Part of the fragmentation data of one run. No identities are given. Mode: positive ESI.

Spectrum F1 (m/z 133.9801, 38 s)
{"peak_list": {"88.951": 23, "92.049": 74, "115.969": 29, "116.930": 33, "124.973": 30, "133.979": 100}}

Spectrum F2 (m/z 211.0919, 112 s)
{"peak_list": {"84.958": 16, "102.971": 5, "106.964": 8, "115.968": 10, "124.974": 18, "125.985": 9, "133.980": 55, "134.978": 7, "136.945": 4, "142.985": 100, "143.993": 10, "151.991": 7, "162.007": 5, "163.961": 5, "172.970": 17, "184.961": 5, "194.912": 5, "211.091": 7}}

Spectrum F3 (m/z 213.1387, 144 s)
{"peak_list": {"84.957": 10, "106.963": 3, "115.968": 4, "120.079": 2, "124.974": 7, "125.983": 5, "133.979": 19, "134.976": 3, "142.984": 44, "143.991": 5, "144.983": 2, "162.006": 4, "163.963": 3, "170.961": 1, "172.969": 6, "200.948": 2, "211.097": 2, "213.137": 100}}

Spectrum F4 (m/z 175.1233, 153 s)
{"peak_list": {"119.057": 16, "124.999": 3, "131.057": 6, "132.065": 100, "133.067": 15, "133.977": 5, "142.982": 8, "145.073": 6, "146.080": 5, "170.961": 3, "172.966": 3}}

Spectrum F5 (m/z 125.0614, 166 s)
{"peak_list": {"84.957": 9, "91.041": 6, "104.048": 4, "118.052": 100, "119.055": 13, "125.060": 69}}

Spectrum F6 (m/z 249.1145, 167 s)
{"peak_list": {"131.059": 100, "132.062": 12, "155.923": 3, "172.966": 4, "191.940": 3, "200.947": 8, "229.167": 4, "247.173": 4, "249.111": 14}}

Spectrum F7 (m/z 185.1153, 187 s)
{"peak_list": {"97.956": 4, "106.964": 5, "115.971": 10, "124.974": 17, "133.980": 44, "134.979": 7, "136.948": 4, "142.985": 100, "143.986": 9, "151.990": 4, "163.957": 4, "172.969": 5, "174.979": 3}}

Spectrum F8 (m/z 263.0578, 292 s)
{"peak_list": {"196.036": 5, "198.956": 7, "223.062": 11, "225.042": 24, "261.117": 6, "263.057": 100}}

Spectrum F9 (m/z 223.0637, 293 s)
{"peak_list": {"170.965": 39, "172.969": 63, "174.986": 49, "184.970": 58, "198.962": 37, "207.032": 100, "209.019": 45, "216.972": 30, "219.089": 32, "223.064": 97}}

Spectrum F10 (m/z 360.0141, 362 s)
{"peak_list": {"299.906": 10, "321.023": 10, "339.030": 100, "340.033": 9, "341.029": 4, "349.029": 15}}

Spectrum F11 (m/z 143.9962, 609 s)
{"peak_list": {"84.956": 15, "103.955": 13, "121.966": 100, "123.963": 4, "131.961": 18}}
